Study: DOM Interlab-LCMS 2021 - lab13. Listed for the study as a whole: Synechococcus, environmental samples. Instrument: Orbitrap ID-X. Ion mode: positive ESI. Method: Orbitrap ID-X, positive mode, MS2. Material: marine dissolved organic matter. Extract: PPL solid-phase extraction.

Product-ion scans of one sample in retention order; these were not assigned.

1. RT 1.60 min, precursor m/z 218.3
84.1/73.2
98.2/55.6
108.2/39.0
109.1/28.1
115.1/57.1
126.2/93.1
140.2/55.8
141.2/33.1
158.2/86.2
177.1/100.0
182.3/78.4
200.3/42.9
218.3/93.9
218.4/76.9

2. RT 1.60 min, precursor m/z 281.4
72.2/14.2
95.2/4.1
111.2/4.0
123.2/5.4
169.2/9.4
197.2/7.7
215.3/7.6
245.4/22.9
263.4/7.0
263.4/28.1
264.4/3.6
281.4/22.8
281.4/100.0
281.5/14.9

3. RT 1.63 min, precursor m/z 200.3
56.0/51.6
98.2/52.3
108.2/37.3
115.1/100.0
116.1/30.7
126.2/59.0
132.1/64.9
136.1/40.1
140.2/54.1
158.2/79.3
182.3/59.8
200.3/68.0
200.3/56.6
200.3/73.7

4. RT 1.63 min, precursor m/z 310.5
59.1/2.4
135.2/4.6
136.2/2.0
161.3/6.3
192.3/3.6
209.3/2.5
236.3/2.5
278.4/7.5
292.4/2.4
293.4/3.7
310.4/7.3
310.5/100.0
310.5/30.2
310.5/34.9

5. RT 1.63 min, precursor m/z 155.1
67.1/5.6
73.0/100.0
73.1/5.0
81.2/4.5
91.0/83.0
95.1/9.3
95.1/5.9
109.1/18.5
114.1/95.5
114.2/13.6
132.1/67.9
155.1/7.5
155.3/6.1
155.3/9.6

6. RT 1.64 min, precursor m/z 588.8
173.5/15.7
222.3/49.5
224.3/50.7
238.3/25.1
347.5/34.6
488.7/16.4
489.7/7.0
502.7/8.4
520.7/56.0
521.7/23.8
534.7/7.2
552.8/22.8
553.8/9.2
588.8/100.0

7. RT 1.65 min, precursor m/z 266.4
55.1/60.4
58.1/43.3
87.1/67.2
93.1/53.7
147.2/45.5
173.5/72.1
183.2/62.6
194.3/56.9
204.3/44.5
208.3/62.4
224.3/57.4
236.3/51.7
250.4/100.0
250.4/49.3

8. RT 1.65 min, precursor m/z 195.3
73.0/58.2
81.2/27.0
89.1/51.8
91.0/34.0
91.2/25.0
95.2/25.2
114.1/100.0
115.1/20.6
115.1/19.9
123.2/23.4
132.1/59.1
137.2/33.9
179.2/22.9
179.3/29.5

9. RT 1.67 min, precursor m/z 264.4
84.1/3.5
126.2/4.1
127.2/7.8
173.5/5.1
196.3/3.5
200.3/3.6
203.3/6.3
218.3/11.7
220.4/3.2
228.3/5.0
246.4/35.7
264.4/100.0
264.4/67.4
264.5/14.3

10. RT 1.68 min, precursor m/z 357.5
138.2/3.6
251.4/5.4
265.4/3.1
282.4/10.9
283.4/12.5
297.4/12.0
310.4/12.3
311.4/11.3
322.4/3.0
323.4/3.2
340.4/4.5
342.5/5.1
357.5/100.0
357.6/3.0

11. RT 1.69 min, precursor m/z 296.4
88.1/26.4
111.2/3.2
151.2/2.9
160.2/3.1
178.3/5.8
191.3/3.2
194.3/6.6
236.4/13.8
238.3/12.9
254.4/3.1
296.4/5.7
296.4/100.0
296.5/50.7
296.5/4.8

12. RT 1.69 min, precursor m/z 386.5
83.1/9.9
85.1/19.0
87.1/8.9
99.1/5.7
111.2/10.0
113.1/11.0
131.2/8.8
141.2/12.1
155.2/100.0
156.2/6.9
159.2/7.2
173.2/41.2
173.5/7.8
191.2/9.0

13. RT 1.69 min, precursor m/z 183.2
57.0/13.0
73.0/22.8
91.0/11.4
95.2/2.8
114.1/100.0
119.1/7.2
123.2/6.4
124.2/3.3
132.1/59.5
142.1/11.0
155.1/6.4
160.1/20.5
183.2/5.2
183.3/9.4

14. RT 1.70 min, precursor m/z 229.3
60.1/21.6
82.1/18.8
83.1/52.5
84.1/55.0
95.2/12.0
98.2/26.9
110.2/30.3
111.2/65.8
126.2/44.5
128.2/71.5
152.2/18.0
169.3/13.9
170.2/100.0
229.3/27.2

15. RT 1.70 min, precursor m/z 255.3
58.1/8.9
130.2/12.3
133.2/9.1
158.2/24.6
159.2/48.0
160.2/9.2
176.3/59.4
208.2/30.9
237.3/9.4
238.3/42.6
255.3/7.4
255.3/26.6
255.4/17.0
255.4/100.0

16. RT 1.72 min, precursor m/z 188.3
55.1/13.9
60.1/29.2
82.1/25.3
83.1/99.7
84.1/100.0
86.1/23.1
98.2/15.5
110.2/29.7
111.2/84.0
126.2/35.4
128.2/93.8
152.2/13.3
170.2/72.8
188.3/9.0

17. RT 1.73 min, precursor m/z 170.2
55.1/19.0
60.1/20.5
82.1/25.6
83.1/100.0
84.1/83.4
86.1/21.0
110.2/32.9
111.2/59.1
115.1/23.7
126.2/16.8
128.2/71.4
129.1/14.5
170.2/15.8
170.3/14.1

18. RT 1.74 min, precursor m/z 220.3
60.1/8.8
83.1/19.4
84.1/19.4
110.2/7.2
111.2/24.2
126.2/15.3
128.2/29.0
136.2/6.9
170.2/46.0
188.3/8.8
188.3/7.7
220.3/13.6
220.4/100.0
220.4/22.2

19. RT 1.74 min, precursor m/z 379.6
71.2/7.9
105.1/4.6
126.2/2.5
138.2/4.7
160.3/3.2
173.5/2.4
173.5/2.3
204.3/4.6
232.3/81.0
233.3/11.8
250.3/100.0
251.3/15.6
379.5/10.3
379.6/8.1

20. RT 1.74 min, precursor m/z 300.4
81.2/4.9
85.1/4.3
109.2/4.4
127.2/19.6
179.3/10.2
226.4/16.3
240.4/9.6
264.4/5.4
282.4/23.0
283.4/4.8
300.4/100.0
300.5/5.8
300.5/22.3
300.5/8.8

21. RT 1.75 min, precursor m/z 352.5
74.1/66.4
88.2/24.0
98.2/17.4
118.2/84.2
142.2/17.9
160.3/37.6
173.5/20.3
174.3/34.9
320.5/12.7
335.5/31.3
352.5/20.0
352.5/100.0
352.5/28.7
352.6/39.7

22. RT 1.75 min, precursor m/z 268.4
55.1/2.9
87.1/3.0
93.1/2.3
147.2/1.9
176.3/2.1
194.3/2.2
206.3/1.7
208.3/5.7
250.4/3.2
250.4/4.8
268.4/5.9
268.4/40.8
268.4/100.0
268.5/33.0

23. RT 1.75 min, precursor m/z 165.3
59.1/8.8
91.1/13.8
94.2/17.5
95.1/8.1
109.2/8.1
118.2/27.8
119.2/14.3
130.2/13.1
136.2/62.0
137.2/18.0
148.2/27.2
165.3/20.9
165.3/100.0
165.3/14.6

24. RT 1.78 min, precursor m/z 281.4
123.2/1.9
136.2/4.3
197.2/1.7
221.3/2.0
235.4/1.6
236.4/2.4
245.4/37.7
263.4/2.5
263.4/24.5
264.4/2.7
281.4/8.8
281.4/100.0
281.5/4.3
281.5/1.6

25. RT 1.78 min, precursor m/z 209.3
59.1/50.7
87.1/93.8
89.1/47.1
103.1/100.0
103.2/21.9
127.1/15.2
149.2/71.6
163.3/33.1
195.3/16.8
209.3/26.9
209.3/70.7
209.3/66.3
209.4/37.3
209.4/15.7

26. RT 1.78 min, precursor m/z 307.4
137.2/6.0
138.2/4.5
173.5/4.3
245.4/6.8
258.4/4.2
261.4/6.1
276.4/5.1
289.4/32.9
289.4/6.0
290.4/6.3
307.4/4.3
307.4/100.0
307.5/60.8
307.5/11.2

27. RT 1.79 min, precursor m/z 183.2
57.0/13.5
73.0/19.7
91.0/12.1
95.2/2.9
109.1/2.2
114.1/100.0
119.1/7.9
123.2/6.5
132.1/55.5
142.1/11.1
155.1/7.5
160.1/19.3
183.3/2.3
183.3/5.5

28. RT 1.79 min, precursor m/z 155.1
67.1/4.5
73.0/83.1
91.0/66.9
95.1/4.2
95.1/5.2
109.1/8.8
114.1/100.0
114.2/12.9
125.1/9.1
127.2/4.6
132.1/23.1
155.2/9.8
155.2/4.0
155.3/5.6

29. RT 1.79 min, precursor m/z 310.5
59.1/2.2
135.2/2.6
161.3/4.7
173.5/1.3
209.3/1.9
233.3/1.3
236.3/1.7
278.4/8.1
292.4/1.5
293.4/3.0
310.4/3.6
310.5/100.0
310.5/22.6
310.5/1.4

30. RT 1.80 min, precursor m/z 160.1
57.0/35.3
60.1/7.9
70.1/12.1
73.0/26.1
82.1/4.6
91.0/18.8
114.1/100.0
116.1/19.7
132.1/90.3
132.2/5.6
142.1/10.7
150.1/18.5
160.2/36.5
160.3/18.2

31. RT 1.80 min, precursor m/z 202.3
60.1/26.0
83.1/49.7
98.2/100.0
99.1/49.2
100.2/33.8
110.2/46.1
111.2/48.9
125.2/25.1
128.2/34.8
140.2/61.9
142.2/50.0
202.3/47.7
202.3/25.9
202.3/32.3

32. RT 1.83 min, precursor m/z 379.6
71.2/5.8
105.1/6.4
138.2/3.3
173.5/3.2
204.3/3.8
232.3/79.0
233.3/11.3
250.3/100.0
251.3/18.2
318.4/5.3
361.5/2.5
379.5/2.5
379.5/10.2
379.6/10.1

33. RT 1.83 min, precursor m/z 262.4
84.1/4.9
126.2/8.4
130.2/2.1
138.2/3.9
173.5/4.2
181.3/2.1
203.3/2.8
230.3/2.7
244.3/2.3
244.4/3.2
262.4/13.3
262.4/100.0
262.4/39.7
262.5/4.2

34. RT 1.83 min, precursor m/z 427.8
71.2/59.3
85.2/74.9
101.2/59.9
111.2/77.5
129.2/100.0
147.2/62.7
187.2/16.7
269.5/44.6
347.5/13.5
375.5/15.1
393.5/15.5
393.5/24.1
410.5/16.9
427.6/27.6

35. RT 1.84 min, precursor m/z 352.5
74.1/67.4
88.2/20.3
98.2/15.1
112.2/18.5
118.2/100.0
132.2/15.0
142.2/11.6
160.3/14.6
174.3/37.4
320.5/22.7
335.5/14.7
352.5/40.2
352.5/36.3
352.6/15.1

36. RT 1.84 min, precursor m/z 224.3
57.0/9.0
73.0/5.9
91.0/4.3
93.2/14.1
98.1/9.4
114.1/100.0
121.2/5.5
132.1/16.9
142.1/55.5
156.1/3.9
160.1/22.2
165.2/8.9
224.4/25.7
224.4/29.3

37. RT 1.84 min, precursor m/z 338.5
87.1/29.4
98.2/21.3
130.2/67.0
146.2/21.4
160.3/12.3
204.3/12.4
288.4/13.0
306.5/100.0
307.5/12.2
321.4/19.3
338.5/49.6
338.5/42.8
338.5/83.0
338.6/16.9

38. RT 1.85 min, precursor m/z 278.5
116.2/1.9
136.2/1.7
149.2/2.9
151.2/2.8
166.3/7.4
196.3/1.3
201.2/1.9
219.3/6.5
246.4/1.4
261.4/2.6
278.4/2.3
278.4/23.2
278.5/100.0
278.5/10.8

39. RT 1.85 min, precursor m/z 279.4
116.2/8.9
136.2/10.5
149.2/25.0
201.2/10.0
215.3/3.3
217.3/4.4
219.3/34.4
233.4/3.4
243.4/5.4
261.4/13.9
279.4/100.0
279.4/47.4
279.5/39.6
279.5/3.7

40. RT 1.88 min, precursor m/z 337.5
87.1/19.3
98.2/10.4
130.2/31.4
146.2/19.2
160.3/10.6
173.5/11.4
288.4/8.1
292.4/8.0
306.5/49.6
319.4/21.2
337.4/9.5
337.5/93.7
337.5/100.0
337.6/13.0

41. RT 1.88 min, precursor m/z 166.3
106.2/7.6
120.2/17.9
120.2/6.8
122.2/17.4
123.2/14.0
134.2/5.3
143.1/10.7
148.2/4.4
148.3/9.8
151.2/24.7
166.2/6.6
166.3/100.0
166.3/9.8
166.3/11.0

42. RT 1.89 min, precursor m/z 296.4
69.1/13.6
81.1/9.6
97.1/55.6
99.1/10.9
109.1/11.9
127.2/39.3
187.2/83.7
219.3/24.4
247.3/11.1
296.4/8.6
296.4/23.4
296.4/42.3
296.5/100.0
296.5/14.0

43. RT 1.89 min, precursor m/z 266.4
162.2/4.5
164.3/7.8
173.5/2.8
188.2/3.2
206.3/3.1
206.3/7.0
248.4/3.8
248.4/3.2
249.4/3.7
266.4/5.7
266.4/8.5
266.4/25.2
266.4/100.0
266.5/15.6

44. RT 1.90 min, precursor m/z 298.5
80.1/7.7
88.1/9.0
95.2/7.3
126.2/26.9
127.2/25.9
137.2/10.7
168.3/22.9
186.3/58.7
213.3/28.7
280.5/43.7
298.4/7.8
298.4/12.7
298.5/54.2
298.5/100.0

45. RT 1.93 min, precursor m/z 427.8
71.2/8.9
85.2/10.4
101.2/9.6
111.2/7.7
129.2/13.0
147.2/7.7
269.4/44.8
269.5/5.5
270.4/8.5
271.4/21.0
272.4/4.5
299.4/5.5
300.4/3.3
427.5/100.0

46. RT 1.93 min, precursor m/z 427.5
71.2/10.4
111.2/18.9
129.2/21.7
147.2/10.6
173.5/22.3
270.4/100.0
272.4/58.0
286.4/11.6
300.4/12.2
375.5/10.5
393.5/13.3
393.5/16.8
411.5/10.4
411.5/15.4

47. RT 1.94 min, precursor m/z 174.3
101.2/2.6
114.2/1.9
130.2/26.3
131.2/4.0
132.2/3.4
146.2/2.3
146.2/1.9
146.8/1.9
146.9/1.6
156.2/3.3
159.2/15.1
174.2/1.8
174.3/100.0
174.3/9.1

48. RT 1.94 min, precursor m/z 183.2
57.0/13.9
73.0/22.8
81.2/2.6
91.0/11.5
95.2/3.3
114.1/100.0
119.1/7.8
123.2/7.1
124.2/8.7
132.1/62.0
142.1/11.4
155.1/7.2
160.1/18.3
183.3/3.9

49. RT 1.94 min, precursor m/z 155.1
67.1/5.0
73.0/86.1
73.1/3.4
81.2/3.9
91.0/65.8
95.1/6.1
109.1/9.9
109.2/3.3
114.1/100.0
114.2/14.5
127.2/3.2
132.1/22.5
155.2/4.3
155.3/8.4

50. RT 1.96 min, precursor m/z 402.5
159.2/42.7
173.5/45.7
173.5/66.9
303.4/50.3
311.4/91.2
321.4/54.9
349.4/40.4
367.4/40.0
367.5/77.3
385.5/57.0
402.6/60.5
402.6/67.8
402.6/85.1
402.7/100.0

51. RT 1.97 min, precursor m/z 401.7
86.2/13.8
111.2/14.4
159.2/15.7
172.3/15.2
173.5/25.2
185.3/19.5
321.4/20.4
339.4/13.2
349.4/20.3
367.5/34.2
385.5/19.1
401.6/19.2
401.6/18.4
401.7/100.0

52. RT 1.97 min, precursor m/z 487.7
222.3/10.6
327.6/5.6
389.5/7.9
401.5/6.4
417.5/5.3
419.6/12.3
425.5/5.5
435.5/8.2
435.6/5.2
451.6/15.6
453.6/9.6
453.6/7.2
455.7/6.5
487.7/100.0

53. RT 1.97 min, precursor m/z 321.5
126.2/4.4
138.2/33.3
144.2/8.5
168.2/7.9
173.5/10.9
186.3/9.6
303.4/7.4
303.4/16.9
304.4/4.6
304.5/3.8
321.4/29.6
321.5/100.0
321.5/40.3
321.5/4.5

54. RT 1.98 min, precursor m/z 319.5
89.1/7.3
134.2/4.6
162.3/5.4
166.3/5.1
173.5/7.9
180.3/100.0
199.3/10.4
255.4/4.9
258.4/38.9
278.5/11.2
301.5/27.0
319.4/25.3
319.5/36.8
319.5/11.4

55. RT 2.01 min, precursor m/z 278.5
127.2/0.5
149.2/2.8
151.2/2.8
166.3/6.9
170.1/0.9
173.5/1.3
214.1/0.9
219.3/9.3
260.3/2.1
261.4/1.3
278.4/3.1
278.4/16.9
278.5/100.0
278.5/10.1

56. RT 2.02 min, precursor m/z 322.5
115.2/1.5
123.2/3.4
126.2/2.6
138.2/10.4
144.2/2.8
168.2/1.8
186.3/3.0
192.4/2.2
290.4/1.9
305.4/3.6
305.5/1.5
322.4/4.4
322.5/16.7
322.5/100.0

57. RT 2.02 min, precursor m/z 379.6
71.2/6.6
105.1/7.3
173.5/4.0
204.3/3.2
232.3/82.9
233.3/11.1
250.3/100.0
251.3/16.3
361.5/2.5
362.5/3.2
363.5/2.1
379.5/2.8
379.5/8.8
379.6/9.9

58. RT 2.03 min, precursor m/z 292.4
96.2/6.5
119.2/2.7
159.2/3.7
173.5/2.6
233.3/3.2
246.4/2.4
251.3/5.2
256.4/2.6
274.4/2.4
274.4/19.0
275.4/4.1
292.4/13.0
292.4/100.0
292.5/52.0

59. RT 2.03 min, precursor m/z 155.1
67.1/6.9
73.0/97.4
73.1/5.7
81.2/5.1
91.0/88.7
95.1/9.5
109.1/19.3
114.1/100.0
114.2/19.5
127.2/5.0
132.1/60.0
155.1/9.4
155.2/5.2
155.3/13.8

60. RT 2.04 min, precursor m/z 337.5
87.1/7.6
127.2/6.2
146.2/18.4
160.3/7.7
173.5/11.4
259.4/6.6
301.4/10.1
305.4/8.9
306.5/9.9
319.4/23.6
337.4/10.5
337.5/100.0
337.5/68.8
337.6/12.4

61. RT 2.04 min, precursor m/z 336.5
85.1/3.6
89.1/4.9
127.2/3.0
259.4/3.3
275.4/3.0
277.4/4.7
291.4/3.3
301.4/6.2
319.4/11.4
319.6/4.6
336.4/3.2
336.5/16.4
336.5/100.0
336.5/19.8

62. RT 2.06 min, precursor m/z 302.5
62.1/6.2
81.2/6.8
84.2/2.2
86.2/1.5
95.2/1.5
102.2/100.0
123.2/28.2
128.2/4.6
173.5/1.6
184.4/1.9
302.4/4.8
302.5/1.4
302.5/5.1
302.5/82.5

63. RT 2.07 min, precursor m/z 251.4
59.1/18.5
173.5/6.0
189.3/9.6
205.3/5.5
206.3/4.5
215.3/6.5
233.3/9.9
233.3/13.9
233.4/13.2
234.3/10.6
251.3/7.7
251.4/38.2
251.4/100.0
251.4/9.8

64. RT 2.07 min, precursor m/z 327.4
95.1/10.6
95.1/6.2
99.1/45.7
153.2/13.1
175.2/9.2
233.3/18.4
251.3/14.5
263.1/6.0
309.5/14.9
310.4/9.3
327.4/100.0
327.4/10.2
327.5/56.0
327.5/17.5

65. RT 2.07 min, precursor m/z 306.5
83.2/2.0
96.2/17.6
119.2/2.0
137.2/8.5
173.5/2.2
191.3/2.3
228.4/3.8
245.4/2.0
256.4/4.5
274.4/19.2
289.4/3.8
306.4/9.8
306.5/100.0
306.5/20.9

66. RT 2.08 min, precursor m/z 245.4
69.1/16.6
79.1/7.0
96.2/8.7
110.2/7.1
114.2/100.0
115.1/6.5
132.2/24.0
142.2/11.1
177.1/6.8
227.4/15.5
228.4/60.1
245.4/11.8
245.4/18.4
245.4/84.6

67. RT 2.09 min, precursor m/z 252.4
126.1/5.5
160.2/4.3
162.3/6.5
173.5/4.6
178.3/4.6
192.3/10.7
206.3/10.7
206.3/4.3
234.3/5.7
234.3/65.7
252.3/7.3
252.4/67.1
252.4/100.0
252.4/22.5

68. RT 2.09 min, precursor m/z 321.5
126.2/3.9
138.2/5.4
173.5/3.0
177.3/3.4
209.3/3.1
253.4/4.8
261.4/3.1
275.4/3.3
289.4/3.4
303.4/3.4
303.4/11.2
321.4/11.9
321.5/100.0
321.5/27.3

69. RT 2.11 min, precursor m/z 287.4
60.1/12.1
83.1/28.1
84.1/27.4
110.2/16.1
111.2/48.5
118.2/27.5
126.2/29.7
128.2/49.0
152.2/17.8
170.2/100.0
227.1/11.6
287.4/21.8
287.4/23.6
287.5/26.3

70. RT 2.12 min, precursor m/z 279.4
149.2/30.5
173.5/4.0
201.2/10.3
215.3/3.0
217.3/4.6
219.3/34.5
233.4/3.2
243.4/5.9
261.4/12.7
262.4/2.7
279.4/100.0
279.4/48.1
279.5/10.8
279.5/2.8

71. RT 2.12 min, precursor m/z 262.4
60.1/4.1
65.1/7.5
126.2/6.2
129.1/10.0
142.2/6.5
188.3/3.8
201.2/7.6
244.4/4.1
244.4/4.5
262.4/14.5
262.4/15.6
262.4/100.0
262.4/41.5
262.5/5.1

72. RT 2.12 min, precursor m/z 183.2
57.0/14.8
73.0/24.0
91.0/12.0
95.2/4.3
109.1/2.6
114.1/100.0
119.1/9.5
123.2/7.7
132.1/59.8
142.1/10.7
142.1/2.7
155.1/7.6
160.1/19.8
183.3/2.9

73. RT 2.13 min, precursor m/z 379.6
71.2/6.2
105.1/6.2
115.2/2.7
173.5/2.5
176.3/5.7
188.3/7.7
204.3/3.9
232.3/86.5
233.3/12.9
250.3/100.0
251.3/16.6
361.5/2.7
379.5/11.2
379.6/8.9

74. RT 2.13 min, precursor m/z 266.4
70.1/1.8
173.5/2.7
180.3/2.4
198.3/11.1
222.4/3.5
248.3/1.7
248.4/2.8
248.4/1.7
249.4/2.4
266.4/4.1
266.4/6.2
266.4/15.4
266.4/100.0
266.5/6.6

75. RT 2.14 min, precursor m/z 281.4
95.2/4.0
163.2/3.4
179.3/3.8
193.3/12.8
207.3/4.8
219.4/5.0
221.3/3.7
237.4/5.8
245.4/11.4
263.4/3.3
263.4/22.1
281.4/14.6
281.4/100.0
281.5/12.9

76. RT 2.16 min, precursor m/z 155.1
67.1/7.9
73.0/85.7
81.2/9.2
91.0/76.8
95.1/12.5
109.1/19.8
109.2/9.8
114.1/100.0
114.2/19.0
127.2/7.1
132.1/63.3
155.2/7.7
155.2/15.5
155.3/13.2

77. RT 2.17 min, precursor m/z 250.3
105.1/18.3
173.5/4.7
177.2/5.2
203.3/5.9
204.3/26.9
232.3/55.9
232.3/7.9
232.3/5.1
232.4/7.3
250.3/18.2
250.4/23.1
250.4/4.8
250.4/100.0
250.4/38.8

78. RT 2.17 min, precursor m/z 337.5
173.5/5.9
275.4/7.8
291.4/8.1
301.4/9.6
305.4/7.5
306.5/5.8
319.4/38.8
320.4/13.2
321.4/7.6
337.4/9.3
337.4/6.2
337.5/100.0
337.5/77.6
337.5/8.3

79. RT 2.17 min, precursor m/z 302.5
62.1/7.0
70.1/6.5
81.2/8.7
84.2/3.0
102.2/100.0
123.2/30.2
128.2/3.5
186.2/11.0
214.2/3.6
257.3/6.1
302.4/6.6
302.5/7.9
302.5/81.6
302.5/9.6

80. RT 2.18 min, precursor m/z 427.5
71.2/5.3
85.2/6.6
101.2/5.2
111.2/6.1
129.2/7.2
147.2/5.5
173.5/3.3
269.4/39.7
269.5/3.3
270.4/4.1
271.4/19.4
299.4/6.0
300.4/2.7
427.5/100.0

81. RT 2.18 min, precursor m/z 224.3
73.0/10.6
79.1/6.2
93.2/18.1
114.1/100.0
121.2/8.9
132.1/55.5
142.1/34.5
156.1/6.2
160.1/58.9
165.2/12.9
183.2/6.8
224.3/14.0
224.4/38.5
224.4/28.0

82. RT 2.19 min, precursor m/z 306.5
96.2/16.4
119.2/2.5
137.2/11.9
173.5/3.6
191.3/3.0
228.4/3.3
256.4/3.2
258.4/3.0
261.4/2.7
274.4/15.9
289.4/5.3
306.4/20.9
306.5/100.0
306.5/27.5

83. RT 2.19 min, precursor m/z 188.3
68.1/21.9
84.1/22.1
86.1/18.2
96.1/60.4
110.2/40.4
111.2/74.4
114.2/19.2
128.2/100.0
138.2/29.1
170.2/26.4
173.5/45.7
188.3/39.7
188.3/27.4
188.3/57.7

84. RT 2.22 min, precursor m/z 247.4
129.2/8.6
155.2/15.4
157.2/36.6
173.5/8.3
174.3/17.2
183.3/9.4
201.3/45.3
201.3/14.8
229.3/8.0
229.3/62.6
247.3/55.0
247.4/100.0
247.4/30.4
247.4/22.9

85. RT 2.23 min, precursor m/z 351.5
88.2/23.8
98.2/10.3
136.2/12.3
142.2/14.6
160.3/100.0
173.5/26.8
174.3/17.8
307.4/10.5
309.5/17.3
317.4/13.9
320.5/36.5
334.5/10.9
335.4/10.0
335.5/31.2

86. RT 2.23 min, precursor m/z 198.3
71.1/6.6
84.2/18.0
116.1/11.3
124.2/4.8
138.2/4.5
138.3/32.5
180.3/4.2
185.2/11.4
198.2/24.4
198.2/5.0
198.3/7.6
198.3/7.4
198.3/100.0
198.4/3.8

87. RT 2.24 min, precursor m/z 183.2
57.0/12.2
73.0/21.4
91.0/11.3
95.2/2.7
109.2/3.0
114.1/100.0
119.1/8.9
123.2/8.5
132.1/58.6
142.1/12.3
155.1/6.2
160.1/21.7
173.5/3.3
183.3/2.8

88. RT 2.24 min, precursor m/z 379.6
71.2/8.6
105.1/6.2
173.5/3.8
176.3/3.4
188.3/12.3
204.3/3.2
232.3/80.9
233.3/11.6
250.3/100.0
251.3/14.8
339.5/2.1
379.5/1.9
379.5/9.2
379.6/9.0

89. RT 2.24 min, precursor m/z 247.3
155.2/16.8
157.2/39.3
173.5/11.3
174.3/18.4
183.3/9.8
185.2/10.0
201.3/43.8
201.3/16.4
229.3/10.6
229.3/62.2
247.3/64.5
247.4/100.0
247.4/24.4
247.4/20.7

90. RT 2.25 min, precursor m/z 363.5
135.2/52.7
138.2/22.7
174.3/27.9
194.3/29.8
195.3/58.3
232.3/24.3
233.3/24.8
251.3/24.6
295.4/22.5
313.5/30.2
345.5/26.7
363.5/48.1
363.5/100.0
363.6/73.7

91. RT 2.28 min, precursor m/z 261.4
61.1/19.1
67.1/4.5
71.1/4.9
93.2/5.7
95.2/49.9
110.2/6.4
119.2/5.9
151.2/4.5
169.3/5.6
211.3/7.5
229.3/5.9
243.4/12.1
261.4/26.5
261.4/100.0
